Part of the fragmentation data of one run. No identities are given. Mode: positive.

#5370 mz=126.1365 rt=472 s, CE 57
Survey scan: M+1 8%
80.1310 100
62.0983 19
108.0444 7
94.8262 6
102.6586 6
105.3625 6
74.3971 6
96.8430 6
62.4756 6
82.7357 5
62.4280 5
117.3362 5
106.9869 5

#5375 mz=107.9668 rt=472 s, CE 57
81.3629 100

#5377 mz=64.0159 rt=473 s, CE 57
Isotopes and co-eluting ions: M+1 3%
59.3344 100

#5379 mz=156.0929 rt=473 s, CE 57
78.0310 100
156.0926 81
124.0366 63
50.0141 8
93.0529 7

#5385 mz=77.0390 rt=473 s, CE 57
51.0231 100
66.9306 24
53.9225 23
65.7155 19

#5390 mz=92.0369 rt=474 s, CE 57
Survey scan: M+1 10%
53.9479 100

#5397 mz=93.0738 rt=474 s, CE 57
87.4260 100

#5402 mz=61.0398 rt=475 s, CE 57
61.0398 100
55.0063 3

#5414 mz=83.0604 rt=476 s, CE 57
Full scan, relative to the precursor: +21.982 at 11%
83.0604 100
54.5804 5

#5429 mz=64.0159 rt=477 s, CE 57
56.2339 100
56.3276 85

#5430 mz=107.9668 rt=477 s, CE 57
80.0495 100
77.9441 84
57.4125 77

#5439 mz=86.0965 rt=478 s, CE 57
86.0965 100
69.0699 11
81.4563 9

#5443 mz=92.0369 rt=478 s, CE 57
84.6154 100
78.0906 100

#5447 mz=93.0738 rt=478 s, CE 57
77.6230 100
53.9314 79
51.1264 77

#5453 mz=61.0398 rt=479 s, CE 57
61.0398 100
60.8320 2

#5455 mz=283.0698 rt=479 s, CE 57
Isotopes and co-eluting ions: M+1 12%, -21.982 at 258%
283.0698 100
239.1037 2

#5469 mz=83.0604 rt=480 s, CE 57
83.0604 100
55.6794 6
60.3304 6
61.9094 5

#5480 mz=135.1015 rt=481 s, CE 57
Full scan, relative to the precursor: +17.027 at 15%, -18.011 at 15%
93.0738 100
114.1229 24
61.9264 23

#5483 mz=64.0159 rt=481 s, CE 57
54.8358 100
61.8003 97
61.1978 95
54.3086 89
55.1560 89
50.1201 87
58.4266 81
51.4423 80
52.1933 79
58.1650 79
62.4815 76
53.0388 75
56.5152 74
58.5193 73

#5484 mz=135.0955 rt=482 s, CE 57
93.0739 100
135.0957 67
109.8774 9
55.3367 8

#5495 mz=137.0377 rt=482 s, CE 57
137.0374 100
61.0423 67
59.3616 67
75.7977 61
94.2343 59
50.3647 55
53.1322 54
62.5734 51

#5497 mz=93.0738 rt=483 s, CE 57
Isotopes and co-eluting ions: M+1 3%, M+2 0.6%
93.0738 100
86.3727 5
75.7991 5
53.0147 4

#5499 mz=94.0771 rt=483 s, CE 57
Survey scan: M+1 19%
94.0773 100
72.2029 94

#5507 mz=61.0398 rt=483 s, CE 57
61.0398 100

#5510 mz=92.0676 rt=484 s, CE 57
66.9204 100
87.9150 96
74.8770 95
87.0421 94
87.0488 85

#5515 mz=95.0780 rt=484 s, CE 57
95.0780 100
67.0544 60
51.9888 58

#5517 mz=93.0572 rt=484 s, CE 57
62.7119 100
64.3256 82

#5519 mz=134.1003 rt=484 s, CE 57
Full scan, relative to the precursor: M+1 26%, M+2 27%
88.0755 100
109.6677 76
67.5798 69
116.6443 66
99.0237 64
117.1630 61

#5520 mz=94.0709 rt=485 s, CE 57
82.9380 100

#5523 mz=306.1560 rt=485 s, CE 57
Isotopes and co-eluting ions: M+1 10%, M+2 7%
93.0738 100
214.9808 17
216.0440 14
215.2030 9
180.2319 8
91.0966 8
184.8328 7

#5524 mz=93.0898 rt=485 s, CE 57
73.8278 100
79.9558 90
80.6552 87

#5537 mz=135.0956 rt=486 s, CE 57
93.0739 100
135.0956 61
117.0849 7
90.0746 7
116.0564 7
55.0145 6

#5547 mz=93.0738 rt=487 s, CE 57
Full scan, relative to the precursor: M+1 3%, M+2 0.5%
93.0738 100
70.2144 31
57.3039 29
50.6929 28
89.1807 28

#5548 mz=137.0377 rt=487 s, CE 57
137.0370 100
93.5706 67
103.1077 56
68.2792 51
114.4255 49

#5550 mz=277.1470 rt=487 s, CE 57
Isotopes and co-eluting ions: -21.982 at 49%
277.1462 100
260.1346 15
203.3785 13
242.0687 13
148.3132 13
76.4143 12
138.4344 12
51.3974 12

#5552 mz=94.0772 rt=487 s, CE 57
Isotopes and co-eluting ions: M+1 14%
94.0770 100
69.5320 27
61.8565 26

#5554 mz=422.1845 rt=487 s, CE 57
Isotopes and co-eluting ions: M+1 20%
55.9344 100
104.9015 95
397.5797 88
96.6695 85
152.0088 77
76.1787 77
382.5878 74
72.3444 71

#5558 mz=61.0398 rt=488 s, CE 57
61.0398 100
55.9240 2

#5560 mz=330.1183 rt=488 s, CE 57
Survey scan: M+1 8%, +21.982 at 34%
55.9347 100
148.0569 70
98.9845 68
133.9856 34
239.0580 30
154.0111 27
118.9977 25
71.9293 24
134.9940 19
116.9822 18
153.0044 17
267.1207 14
102.9703 14

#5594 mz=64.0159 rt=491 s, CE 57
63.1750 100

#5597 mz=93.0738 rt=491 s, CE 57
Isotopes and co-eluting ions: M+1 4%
93.0739 100
79.6704 22
53.8489 21
58.5774 20

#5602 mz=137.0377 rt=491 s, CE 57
137.0381 100
115.9657 80
74.0536 72

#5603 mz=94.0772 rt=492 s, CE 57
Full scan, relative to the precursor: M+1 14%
69.7264 100
62.3496 92
88.1228 86
54.5812 83
51.4997 80

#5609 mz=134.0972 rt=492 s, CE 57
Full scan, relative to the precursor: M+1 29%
88.0918 100
134.0971 25
60.0747 9

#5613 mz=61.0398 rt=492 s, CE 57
61.0398 100
60.1517 2

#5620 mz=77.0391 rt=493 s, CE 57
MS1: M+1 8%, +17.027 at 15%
51.0232 100
51.0463 25
54.5811 25
58.9272 24

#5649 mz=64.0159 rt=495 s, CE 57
58.2608 100
60.6676 93
52.3476 91
57.3757 86
55.1840 85
60.4669 78

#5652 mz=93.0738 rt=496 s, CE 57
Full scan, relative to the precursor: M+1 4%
93.0738 100
54.3832 16
74.8312 15

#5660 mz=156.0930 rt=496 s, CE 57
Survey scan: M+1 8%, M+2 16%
78.0311 100
156.0929 64
124.0366 52
106.0263 15
50.0142 13
110.0708 3

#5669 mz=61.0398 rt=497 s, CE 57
61.0398 100

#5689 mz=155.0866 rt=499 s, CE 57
77.0248 100
155.0870 71
123.0305 54
50.0140 23
78.0314 13

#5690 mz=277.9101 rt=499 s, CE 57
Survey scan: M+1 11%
90.9767 100
179.4007 19
96.3311 17
219.4709 15
65.5559 15
80.0004 13

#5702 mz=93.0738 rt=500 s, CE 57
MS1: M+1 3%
93.0737 100
69.4546 43
65.6470 32

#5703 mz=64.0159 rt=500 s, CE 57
61.0544 100
55.5407 82
52.6647 76
59.7118 72
55.2652 71
59.4999 70
59.3565 70
54.3032 69
61.5494 69
57.5520 66
56.8935 65
56.0364 61
51.5777 57

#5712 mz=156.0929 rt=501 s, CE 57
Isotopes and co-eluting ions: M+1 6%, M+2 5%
78.0311 100
156.0928 59
124.0368 50
106.0259 12
50.0141 8
136.9505 5

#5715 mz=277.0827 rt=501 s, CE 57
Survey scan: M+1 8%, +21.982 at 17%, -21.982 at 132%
277.0829 100
169.0950 16
136.0061 11
230.8330 11
73.8987 11
123.0847 10

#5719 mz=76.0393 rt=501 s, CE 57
76.0394 100

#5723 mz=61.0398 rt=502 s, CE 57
61.0398 100
57.1914 2
59.2330 2
53.6640 2
55.6675 2

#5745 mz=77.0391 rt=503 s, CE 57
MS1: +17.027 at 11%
51.0232 100
50.0154 21
77.0383 16
53.0386 14
63.5777 12
65.3112 12
53.1285 11
69.6467 10

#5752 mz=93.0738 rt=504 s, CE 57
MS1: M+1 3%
93.0738 100
66.4542 32
69.2312 27
51.6905 27

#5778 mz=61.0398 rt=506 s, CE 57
61.0398 100
61.0841 2

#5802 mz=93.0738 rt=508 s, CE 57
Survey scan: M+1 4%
93.0742 100
64.8812 50
56.4713 47

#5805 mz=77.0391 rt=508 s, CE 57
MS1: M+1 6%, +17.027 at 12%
51.0231 100
77.0388 29
50.0156 20

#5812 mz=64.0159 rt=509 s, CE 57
50.8706 100
53.9636 94
59.0488 91
55.7359 87
57.2416 87
50.4905 87
58.3306 85
51.2195 85
54.5160 84
57.8450 84
51.6904 84
56.5467 82
55.0162 81
60.0139 80

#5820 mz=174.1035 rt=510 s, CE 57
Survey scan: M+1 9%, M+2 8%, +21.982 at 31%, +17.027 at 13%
75.0300 100
60.0747 83
76.0363 72
61.0810 54
174.1033 47
107.0866 40
157.0769 29
81.0641 23
106.0802 12
156.0704 11
79.0914 11
59.0683 9
115.1147 5
73.9670 5

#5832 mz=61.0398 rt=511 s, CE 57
61.0398 100
50.8433 2

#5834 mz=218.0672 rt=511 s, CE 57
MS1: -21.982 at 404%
218.0672 100
150.0440 91
118.9939 38
77.9688 5
62.9818 4
139.0129 4
104.9075 3
78.9386 3
104.9925 3
64.9895 3

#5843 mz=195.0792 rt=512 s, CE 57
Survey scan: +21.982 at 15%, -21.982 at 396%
195.0791 100
127.0558 16
89.0597 14
125.0815 6
58.9298 6
161.9795 5

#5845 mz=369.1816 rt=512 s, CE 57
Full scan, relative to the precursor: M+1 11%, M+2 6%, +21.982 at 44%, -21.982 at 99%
196.0854 100
93.0090 5
83.5256 5
67.8870 5
85.3742 5
98.7312 5
62.1944 5
54.4156 5

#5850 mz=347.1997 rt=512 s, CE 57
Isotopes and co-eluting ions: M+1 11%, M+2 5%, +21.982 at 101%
174.1037 100
60.0748 22
76.0364 16
196.0861 13
61.0810 12
57.9136 9
75.0301 9
66.0601 8
66.9829 8
156.9839 8
104.9026 7

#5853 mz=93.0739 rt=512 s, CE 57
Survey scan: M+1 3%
93.0737 100
54.6888 95

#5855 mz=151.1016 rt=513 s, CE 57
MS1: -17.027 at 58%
88.0696 100
134.0750 95
87.0633 71
86.0571 15
151.1014 10
133.0688 10
60.0748 9
59.0685 9
105.0961 8
106.0802 6

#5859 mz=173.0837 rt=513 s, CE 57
74.0237 100
75.0300 87
59.0685 76
60.0748 52
106.0802 34
156.0707 34
81.0641 25
76.0363 15
105.0738 12
58.0623 11
80.0576 10
78.0853 10
155.0621 8
88.0696 4

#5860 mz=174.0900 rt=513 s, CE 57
75.0300 100
60.0748 84
76.0363 77
61.0811 49
107.0863 36
157.0768 30
81.0640 26
59.0685 13
106.0801 10
79.0916 8
156.0701 6
77.0426 5
80.0576 5
69.0307 4

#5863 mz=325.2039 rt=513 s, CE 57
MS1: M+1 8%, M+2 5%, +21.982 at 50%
152.1080 100
135.0812 86
174.0896 78
174.1041 74
88.0694 38
89.0756 30
157.0636 29
60.0747 27
75.0301 24
258.9675 23

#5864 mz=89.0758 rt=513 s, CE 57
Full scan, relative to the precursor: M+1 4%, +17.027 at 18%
89.0759 100
61.0811 54
72.0444 8

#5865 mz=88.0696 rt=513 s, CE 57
88.0696 100
60.0748 53
70.0653 14

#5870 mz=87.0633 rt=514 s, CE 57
87.0633 100
59.0685 51
54.4609 3
79.5131 3
72.6232 2

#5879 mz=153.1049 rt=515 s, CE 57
136.0850 100
89.0724 71
90.0792 68
135.0791 22
88.0694 21
87.0635 10
61.0782 8
60.0749 7
107.1059 7
62.0844 6
108.0898 4
61.0812 4

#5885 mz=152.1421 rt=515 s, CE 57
88.0695 100
135.0812 100
89.0758 90
87.0633 33
134.0750 15
60.0747 14
61.0811 10
106.1025 8
107.0863 6
59.0685 5

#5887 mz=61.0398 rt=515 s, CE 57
61.0398 100
61.0813 5

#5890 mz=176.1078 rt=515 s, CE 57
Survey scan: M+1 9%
89.0758 100
135.0812 90
88.0696 17
61.0810 15
60.0747 8
75.0300 7
76.0362 6
107.0863 4

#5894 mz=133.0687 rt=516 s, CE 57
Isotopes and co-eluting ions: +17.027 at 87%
87.0633 100
133.0686 25
59.0686 8
86.0569 7
88.0472 5
87.0856 4
56.0516 3

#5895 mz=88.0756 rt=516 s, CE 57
60.0748 100
88.0756 37
70.0652 13

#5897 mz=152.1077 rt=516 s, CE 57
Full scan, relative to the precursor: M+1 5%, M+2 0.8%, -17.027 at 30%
135.0813 100
88.0695 93
89.0758 85
87.0633 31
134.0751 18
152.1079 12
60.0748 12
61.0810 10
106.1024 9
107.0864 6
59.0686 5

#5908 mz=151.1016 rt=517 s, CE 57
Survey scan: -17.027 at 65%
88.0695 100
134.0750 88
87.0633 68
86.0570 15
59.0685 9
60.0748 9
105.0961 9
133.0689 9
151.1016 8
106.0800 6

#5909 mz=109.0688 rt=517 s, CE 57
63.0634 100
91.0581 14
109.0686 6

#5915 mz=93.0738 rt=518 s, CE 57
93.0739 100
79.0268 68
66.4192 64

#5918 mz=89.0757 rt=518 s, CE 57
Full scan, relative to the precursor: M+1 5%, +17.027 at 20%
89.0758 100
61.0811 51
72.0444 9

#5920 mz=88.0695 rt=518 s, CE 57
88.0696 100
60.0748 50
70.0652 17

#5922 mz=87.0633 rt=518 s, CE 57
87.0633 100
59.0685 55
66.9442 5

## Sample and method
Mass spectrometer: Thermo Q Exactive HF hybrid Orbitrap
Run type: blank
Dataset: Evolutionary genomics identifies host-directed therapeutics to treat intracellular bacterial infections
